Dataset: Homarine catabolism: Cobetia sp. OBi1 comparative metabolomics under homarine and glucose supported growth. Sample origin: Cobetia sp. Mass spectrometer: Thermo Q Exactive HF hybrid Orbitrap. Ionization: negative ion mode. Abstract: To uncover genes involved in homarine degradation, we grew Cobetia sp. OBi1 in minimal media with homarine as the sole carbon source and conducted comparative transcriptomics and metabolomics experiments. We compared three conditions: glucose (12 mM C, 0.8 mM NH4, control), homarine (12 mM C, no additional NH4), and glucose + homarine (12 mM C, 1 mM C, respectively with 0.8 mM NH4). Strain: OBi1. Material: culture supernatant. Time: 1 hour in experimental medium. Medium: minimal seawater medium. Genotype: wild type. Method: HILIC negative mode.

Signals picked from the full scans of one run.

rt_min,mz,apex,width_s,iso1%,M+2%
5.99,95.979,1.0e6,11,-,-
6.01,106.040,8.5e6,4,6,-
6.01,83.024,1.8e6,4,-,-
6.01,109.040,1.4e6,4,-,-
6.01,107.035,1.3e6,4,-,-
6.01,91.029,1.1e6,4,-,-
6.01,65.013,8.7e5,4,-,-
6.01,82.040,7.9e5,4,-,-
6.01,132.056,7.4e5,4,-,-
6.01,92.024,6.7e5,5,-,-
6.01,120.056,5.7e5,5,-,-
6.07,173.994,1.5e6,18,-,-
6.13,172.991,2.3e7,18,-,-
6.15,174.987,1.0e6,18,-,-
6.28,106.040,6.2e6,6,6,-
6.28,107.035,1.0e6,6,-,-
6.28,132.056,7.8e5,6,-,-
6.33,91.029,6.6e5,12,-,-
6.67,109.040,8.2e5,17,-,-
6.70,80.916,4.4e6,17,-,-
6.70,75.008,1.1e6,22,-,-
6.70,252.884,8.3e5,19,-,-
6.72,78.918,3.7e6,17,-,-
6.72,254.882,8.7e5,19,-,-
6.76,61.987,6.1e6,8,-,-
6.85,107.035,1.2e6,11,-,-
6.87,61.987,6.2e6,6,-,-
6.87,82.040,5.9e5,11,-,-
6.93,95.979,1.1e6,50,-,-
6.95,61.987,6.0e6,4,-,-
6.95,96.976,8.1e5,14,-,-
6.98,95.979,1.2e6,7,-,-
6.99,228.034,4.0e6,16,-,-
7.02,96.976,8.1e5,8,-,-
7.10,61.987,6.5e6,15,-,-
7.22,80.964,1.0e6,56,-,-
7.26,106.040,8.1e6,6,-,-
7.26,107.035,2.0e6,5,-,-
7.26,109.040,1.5e6,6,5,-
7.26,91.029,9.6e5,6,-,-
7.26,82.040,9.0e5,6,-,-
7.26,65.013,7.8e5,4,-,-
7.26,145.051,7.1e5,5,-,-
7.26,92.024,6.5e5,4,-,-
7.26,121.051,5.5e5,4,-,-
7.28,165.981,1.1e6,15,-,-
7.31,96.976,8.4e5,22,-,-
7.34,172.957,2.3e6,51,-,-
7.34,411.057,1.1e6,41,19,12
7.34,154.947,9.0e5,49,-,-
7.43,135.944,1.9e6,12,-,-
7.43,95.979,1.2e6,23,-,-
7.44,61.987,5.6e6,4,-,-
7.46,145.051,8.5e5,8,-,-
7.46,105.045,5.6e5,6,-,-
7.47,95.979,1.1e6,10,-,-
7.49,167.997,1.3e6,18,-,-
7.50,106.040,9.6e6,6,6,-
7.50,107.035,2.3e6,11,-,-
7.50,109.040,1.7e6,12,-,-
7.50,91.029,1.3e6,6,-,-
7.50,65.013,9.5e5,4,-,-
7.50,82.040,9.2e5,4,-,-
7.50,92.024,8.2e5,6,-,-
7.50,163.062,5.5e5,6,-,-
7.52,238.095,9.3e5,142,10,-
7.53,94.980,2.3e7,465,-,-
7.53,61.987,5.5e6,5,-,-
7.58,96.976,7.6e5,20,-,-
7.59,137.986,1.1e7,17,3,5
7.59,237.092,1.1e7,161,-,-
7.59,116.928,5.6e5,126,-,-
7.61,61.987,5.4e6,6,-,-
7.66,106.040,6.8e6,5,-,-
7.66,132.056,1.2e6,5,8,-
7.66,91.029,8.5e5,8,-,-
7.66,120.056,6.6e5,4,-,-
7.81,95.979,1.1e6,5,-,-
7.84,61.987,4.5e6,4,-,-
7.84,208.935,4.1e6,17,-,-
7.84,210.932,1.6e6,17,-,-
7.84,96.969,7.8e5,16,-,-
7.85,134.894,7.9e5,16,-,-
7.92,83.024,1.6e6,12,-,-
7.92,65.013,8.0e5,4,-,-
7.92,91.029,7.1e5,7,-,-
8.01,61.987,4.9e6,10,-,-
8.01,286.912,7.5e5,23,-,-
8.04,107.035,1.8e6,4,-,-
8.04,132.056,1.2e6,6,-,-
8.04,145.051,6.4e5,6,-,-
8.04,214.080,5.9e5,217,-,-
8.04,120.056,5.9e5,16,-,-
8.04,105.045,5.5e5,6,-,-
8.10,61.987,4.9e6,14,-,-
8.10,80.964,1.4e6,23,-,-
8.15,187.097,6.4e5,14,-,-
8.21,88.003,6.7e5,14,-,-
8.24,177.991,1.2e6,16,17,-
8.24,413.049,7.5e5,15,18,-
